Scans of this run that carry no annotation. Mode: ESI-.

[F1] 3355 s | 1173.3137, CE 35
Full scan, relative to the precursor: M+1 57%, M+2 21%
433.5310;199
529.7513;289
546.2534;190
787.3242;319
851.6156;157
997.3721;999
1032.2178;360
1094.1821;297
1129.4343;363
1130.1206;402
1155.6179;223

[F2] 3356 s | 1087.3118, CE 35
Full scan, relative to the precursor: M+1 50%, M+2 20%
549.4803;58
731.6033;96
775.6282;62
780.0526;127
923.3094;65
925.5449;999
926.6467;262
943.1772;68
944.3335;110
953.3990;109
1023.4640;99
1042.6608;66
1044.2959;108
1070.6844;81

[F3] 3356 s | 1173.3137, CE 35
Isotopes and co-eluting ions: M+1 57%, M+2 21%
718.0388;415
819.6570;156
822.2769;999
825.3992;410
998.1321;247
1041.5880;322
1131.6917;741
1156.0288;416

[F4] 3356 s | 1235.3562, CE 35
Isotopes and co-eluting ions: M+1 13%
513.4333;76
1191.1641;999
1199.5181;149

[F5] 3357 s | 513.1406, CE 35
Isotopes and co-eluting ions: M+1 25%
163.0211;604
349.2169;999
367.2691;35
469.3066;486

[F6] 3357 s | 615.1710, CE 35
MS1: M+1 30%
307.1186;100
325.1784;87
349.2419;99
389.3437;52
425.1123;151
427.2386;394
451.1704;186
469.2010;761
471.2614;999
509.2064;93
513.2055;259
553.2222;215
555.1801;23
571.1561;70

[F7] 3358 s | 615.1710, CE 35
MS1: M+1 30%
307.1470;122
349.0729;121
425.3083;90
427.1987;292
428.2919;113
451.1858;174
469.2689;802
470.3765;207
471.1881;999
472.2958;235
509.3300;143
513.2369;265
553.2265;225
554.1869;106

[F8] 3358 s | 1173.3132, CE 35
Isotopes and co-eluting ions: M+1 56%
610.3330;595
1056.5570;332
1095.4369;334
1130.3224;999
1131.8052;798

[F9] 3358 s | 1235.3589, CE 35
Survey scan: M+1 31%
619.0031;198
676.2758;270
677.3154;235
681.0842;999
1191.2305;226
1217.6675;393

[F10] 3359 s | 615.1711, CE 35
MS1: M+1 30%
307.1582;235
325.2394;88
349.2076;86
425.1435;126
427.2936;339
451.2745;238
469.2568;870
471.1797;999
509.2681;142
513.2412;217
553.1441;179
571.1888;35

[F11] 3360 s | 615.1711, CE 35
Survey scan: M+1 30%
307.0860;150
325.1459;144
425.1745;143
427.1025;390
428.2258;145
451.1411;206
469.2114;958
470.2266;297
471.1851;999
472.2249;242
509.2825;115
513.1142;265
553.1509;211
554.2206;86

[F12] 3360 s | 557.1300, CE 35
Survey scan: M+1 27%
163.0694;45
349.1756;55
469.3071;29
471.2975;27
513.1142;999

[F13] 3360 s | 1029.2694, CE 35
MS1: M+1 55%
317.3949;75
427.6514;283
452.9285;41
757.3849;86
833.5775;59
850.3763;226
853.6934;74
862.3950;159
984.4977;554
985.3486;999
1006.7607;245
1011.0535;147

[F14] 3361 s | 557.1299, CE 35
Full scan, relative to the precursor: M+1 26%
162.9941;21
349.2048;64
469.2256;37
471.2253;32
513.1234;999

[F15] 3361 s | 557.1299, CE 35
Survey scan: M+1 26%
162.9884;31
349.1443;25
350.2123;34
470.2206;24
472.2897;25
513.1799;305
514.1496;999

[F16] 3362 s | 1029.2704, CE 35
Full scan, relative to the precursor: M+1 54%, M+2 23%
403.4292;123
518.5609;164
535.2383;132
587.1279;134
745.7283;152
818.1989;264
848.3951;168
950.5834;400
984.8193;999
985.5770;961
996.5488;380
999.4795;352
1010.5474;68

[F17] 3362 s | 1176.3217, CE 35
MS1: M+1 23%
906.5427;999
1012.2078;359
1131.6086;531
1156.2388;594

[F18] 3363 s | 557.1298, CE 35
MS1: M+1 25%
349.1979;39
350.2609;28
472.2540;23
513.1707;440
514.1730;999

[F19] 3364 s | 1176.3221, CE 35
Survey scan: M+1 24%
958.5763;529
1090.2493;999

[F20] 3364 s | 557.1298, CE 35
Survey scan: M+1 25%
351.3223;23
471.3142;41
473.2861;40
513.1895;109
514.2632;135
515.2432;999

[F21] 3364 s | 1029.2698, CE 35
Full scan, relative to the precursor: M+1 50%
545.4597;498
617.7438;712
657.2843;230
899.4598;149
912.5192;165
985.0908;709
986.1460;999
986.7848;166

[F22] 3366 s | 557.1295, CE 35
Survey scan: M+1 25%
350.3738;31
473.2294;28
513.1578;76
514.3335;117
515.1653;999

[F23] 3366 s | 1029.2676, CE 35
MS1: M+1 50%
985.0858;237
985.7273;999

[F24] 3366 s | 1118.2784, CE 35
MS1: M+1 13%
1071.1021;937
1099.4069;999

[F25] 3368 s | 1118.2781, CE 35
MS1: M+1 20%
768.4762;999

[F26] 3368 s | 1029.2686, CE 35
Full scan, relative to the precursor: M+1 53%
545.4172;208
604.9596;254
635.1988;189
799.8892;84
1011.6322;999
1012.2512;557

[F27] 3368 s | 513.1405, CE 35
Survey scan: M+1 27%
162.9636;580
164.0060;198
325.2207;83
326.1733;84
349.1143;796
350.1433;999
469.5630;113
470.3345;627

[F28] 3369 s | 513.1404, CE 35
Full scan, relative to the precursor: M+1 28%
163.0484;413
164.0769;228
186.9977;20
325.1116;97
326.1313;47
349.1602;484
350.1743;999
368.0825;22
469.1529;60
470.1755;546
496.3813;32

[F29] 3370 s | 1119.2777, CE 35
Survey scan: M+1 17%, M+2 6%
1077.1002;999

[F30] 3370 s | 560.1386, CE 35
474.2816;20
514.1768;47
515.2003;124
516.2473;999

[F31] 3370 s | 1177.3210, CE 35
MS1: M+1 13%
525.3038;329
971.5865;267
1089.2028;999
1159.5659;324

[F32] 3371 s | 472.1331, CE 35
145.0233;64
162.9779;598
164.0403;70
307.1057;999
308.1094;181
325.2998;60
427.2221;268
428.3233;89

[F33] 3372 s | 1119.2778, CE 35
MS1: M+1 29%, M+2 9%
493.5269;999

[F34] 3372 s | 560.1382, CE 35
474.3466;25
514.2396;139
515.3168;174
516.2499;999

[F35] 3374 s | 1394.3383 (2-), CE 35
1374.0488;615
1375.0068;999

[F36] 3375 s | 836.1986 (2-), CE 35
638.5022;999

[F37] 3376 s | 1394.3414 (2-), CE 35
927.4597;999

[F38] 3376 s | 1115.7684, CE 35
349.2455;68
469.3611;65
513.1176;617
557.0889;999
1071.1953;50

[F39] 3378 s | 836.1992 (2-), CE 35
716.7438;999

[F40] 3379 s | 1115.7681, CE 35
513.2595;999
557.3147;143
808.2898;75

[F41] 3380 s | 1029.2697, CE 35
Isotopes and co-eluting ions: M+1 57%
572.3339;102
1012.0941;999

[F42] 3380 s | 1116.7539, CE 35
472.3489;103
513.4321;688
514.4841;266
557.1071;999
558.1429;496
1026.9281;293

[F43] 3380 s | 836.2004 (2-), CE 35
673.1002;999

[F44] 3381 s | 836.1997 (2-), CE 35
487.2650;332
823.6555;999

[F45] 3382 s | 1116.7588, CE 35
325.2504;39
349.0980;23
427.2768;43
471.3177;54
513.1251;368
514.1703;232
539.1038;27
556.9194;999
558.0936;702
1027.5466;28

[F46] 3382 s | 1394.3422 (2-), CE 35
1233.5493;122
1309.4294;999

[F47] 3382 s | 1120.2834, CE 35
557.3272;470
624.4957;430
793.4331;999

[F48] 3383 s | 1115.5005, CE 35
507.2802;999

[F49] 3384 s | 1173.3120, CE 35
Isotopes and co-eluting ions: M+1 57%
1086.9913;999

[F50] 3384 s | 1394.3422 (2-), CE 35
1077.8505;999

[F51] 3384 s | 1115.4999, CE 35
1095.5129;999

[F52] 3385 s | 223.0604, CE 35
178.9559;999

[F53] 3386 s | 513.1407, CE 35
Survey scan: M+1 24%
162.9870;482
325.2626;39
349.1192;999
469.2947;329

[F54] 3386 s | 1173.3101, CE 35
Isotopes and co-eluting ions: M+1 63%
545.2601;781
571.1580;999
614.9915;324

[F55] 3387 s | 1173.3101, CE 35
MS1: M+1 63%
1085.8459;999

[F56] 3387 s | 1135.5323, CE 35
327.2091;502
796.9401;999
1091.3896;815

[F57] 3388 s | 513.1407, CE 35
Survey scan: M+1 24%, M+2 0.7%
162.9699;403
187.0324;22
325.1810;53
349.1274;999
367.1603;28
469.2885;320

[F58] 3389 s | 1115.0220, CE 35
635.5122;999

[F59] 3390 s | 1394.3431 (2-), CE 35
1305.5457;999

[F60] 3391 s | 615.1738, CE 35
307.1469;207
323.2741;23
325.1603;64
349.2780;76
369.2713;29
425.1012;94
427.1659;455
451.2679;219
469.2859;999
471.1901;818
509.2940;132
513.1713;189
553.2590;118
571.2982;66

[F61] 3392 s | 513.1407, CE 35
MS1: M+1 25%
162.9680;460
164.0634;279
165.0679;146
186.8482;23
325.2164;53
326.2166;88
327.2882;64
349.1266;421
350.1343;703
351.1462;999
369.1939;28
469.1293;44
470.2740;109
471.2280;495

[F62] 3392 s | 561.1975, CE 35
350.2417;87
429.4376;71
462.5637;99
515.1125;388
516.1301;101
517.2349;999
519.4963;174
542.6465;185

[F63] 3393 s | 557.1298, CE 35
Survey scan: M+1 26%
471.2983;39
513.2007;999

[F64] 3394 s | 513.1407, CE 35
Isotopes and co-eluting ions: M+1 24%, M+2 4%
162.9722;582
163.9639;343
165.0206;184
186.9411;22
325.1041;38
326.2196;101
327.2288;113
349.1438;432
350.1384;757
351.1462;999
368.2769;24
469.2880;44
470.4532;234
471.2637;532

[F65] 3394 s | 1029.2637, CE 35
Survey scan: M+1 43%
853.6874;375
884.7765;226
985.1465;999

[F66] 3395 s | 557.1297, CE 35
349.1718;27
471.2726;34
513.2560;999

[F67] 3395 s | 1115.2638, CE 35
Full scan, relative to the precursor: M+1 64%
349.2050;37
471.2245;28
513.2080;389
557.0077;999

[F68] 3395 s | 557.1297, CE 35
349.1833;23
471.3399;32
472.3350;38
513.2144;571
514.1557;999

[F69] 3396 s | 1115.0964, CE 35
487.3831;312
549.3059;999
569.5306;631
727.7922;133
788.1295;153

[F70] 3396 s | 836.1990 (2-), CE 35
628.4781;612
758.2017;986
763.5729;999
806.1315;848

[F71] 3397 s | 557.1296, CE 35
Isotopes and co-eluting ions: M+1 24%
472.1938;30
513.1707;183
514.1634;999

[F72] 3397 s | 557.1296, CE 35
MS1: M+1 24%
513.2578;71
514.4688;175
515.2675;999

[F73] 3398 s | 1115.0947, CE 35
765.1969;278
1021.5830;999
1071.6320;390

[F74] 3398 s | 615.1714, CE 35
307.1422;206
325.0969;75
349.2029;96
369.1671;70
411.1634;44
425.1519;106
427.1991;303
451.2618;130
469.1974;887
471.1579;999
509.2646;132
513.1859;230
553.1776;239
571.2698;79

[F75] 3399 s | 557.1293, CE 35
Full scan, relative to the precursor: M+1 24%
473.2009;26
513.1961;86
514.4475;206
515.2899;999

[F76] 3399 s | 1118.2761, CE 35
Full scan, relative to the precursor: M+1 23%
400.4736;173
712.9431;999
724.1573;365
785.4968;550
802.2275;918
884.5875;516
921.4141;410
953.2650;174
1032.2681;597
1099.5920;424

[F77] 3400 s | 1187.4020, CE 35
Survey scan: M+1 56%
537.2942;493
545.3579;710
554.3748;155
560.2344;193
925.3435;242
992.9684;999
1052.5063;269
1063.6975;368
1097.3772;341
1127.4387;155
1143.4867;867
1150.2511;245
1151.5115;231
1169.3640;456

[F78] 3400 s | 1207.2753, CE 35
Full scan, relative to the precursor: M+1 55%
599.5052;250
731.5417;463
1118.9111;427
1147.8008;396
1163.4156;999
1187.0101;481

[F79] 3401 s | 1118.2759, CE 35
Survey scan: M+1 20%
553.5413;527
664.5826;219
667.3201;433
746.4895;183
845.3929;455
846.5454;181
926.5579;859
1030.4554;999
1056.5309;446
1073.7273;147

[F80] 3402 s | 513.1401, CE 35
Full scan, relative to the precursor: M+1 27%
146.1060;22
163.0332;420
164.0514;134
188.1539;24
325.2064;23
326.2410;63
349.0696;594
350.1521;999
470.2759;504

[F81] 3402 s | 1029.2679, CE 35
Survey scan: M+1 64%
464.8953;23
653.2220;28
824.4423;100
825.2733;29
864.5121;68
941.5404;48
943.1208;110
966.8921;60
984.6731;152
985.3413;999

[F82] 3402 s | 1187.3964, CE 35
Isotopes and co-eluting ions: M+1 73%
583.3130;121
611.1404;138
636.9263;295
793.4673;171
1013.3635;92
1025.4673;54
1048.4700;259
1068.9904;411
1115.6047;211
1142.5582;999
1154.7491;239
1168.7607;375

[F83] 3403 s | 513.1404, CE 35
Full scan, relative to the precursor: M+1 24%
163.0075;536
164.0438;301
186.9353;33
325.3401;129
326.1821;98
349.1312;798
350.2013;999
367.1454;39
469.1293;124
470.3097;433

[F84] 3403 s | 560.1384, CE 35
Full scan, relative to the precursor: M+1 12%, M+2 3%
472.1257;28
474.2291;24
514.1960;126
515.2836;312
516.3228;999

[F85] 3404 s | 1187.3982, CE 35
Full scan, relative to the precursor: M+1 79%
348.9720;100
462.1769;272
513.2136;166
557.1727;100
585.3447;999
611.5442;54
629.0903;617
630.3944;38
877.6345;120
1017.4291;204
1143.6128;120
1148.5939;111
1151.3611;41
1170.7316;50

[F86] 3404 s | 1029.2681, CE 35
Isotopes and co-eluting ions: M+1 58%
563.2861;74
587.5350;287
986.1315;999
986.8567;61
1002.4041;49

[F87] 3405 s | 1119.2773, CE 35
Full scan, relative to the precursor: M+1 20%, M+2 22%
511.1621;215
785.6407;393
895.3875;90
923.5968;163
926.3867;999
942.8564;251
972.9645;323
974.3751;235
1013.4944;404
1071.9260;184
1075.4425;919

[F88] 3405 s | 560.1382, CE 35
474.2928;26
514.2505;134
515.2570;190
516.3035;999

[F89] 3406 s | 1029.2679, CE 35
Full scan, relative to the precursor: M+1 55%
485.4460;999
575.4389;236
588.3876;271
636.7203;383
650.4530;557
895.2379;275
945.4994;538
986.4910;599

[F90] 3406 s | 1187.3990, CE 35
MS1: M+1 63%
910.8811;664
1054.0699;999
1079.3264;724
1112.4124;543
1126.3876;232
1127.5620;243
1144.4655;723
1155.0109;663

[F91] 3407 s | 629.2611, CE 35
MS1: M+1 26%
585.3919;999

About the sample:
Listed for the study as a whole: Petroselinum crispum, blank sample
MS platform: LTQ-FT (Thermo Fisher Scientific)
Sample: cultivar: Paramount; treatment: cultivation shelf grown; organism: Petroselinum crispum
Study: LC-MS analysis of parsley
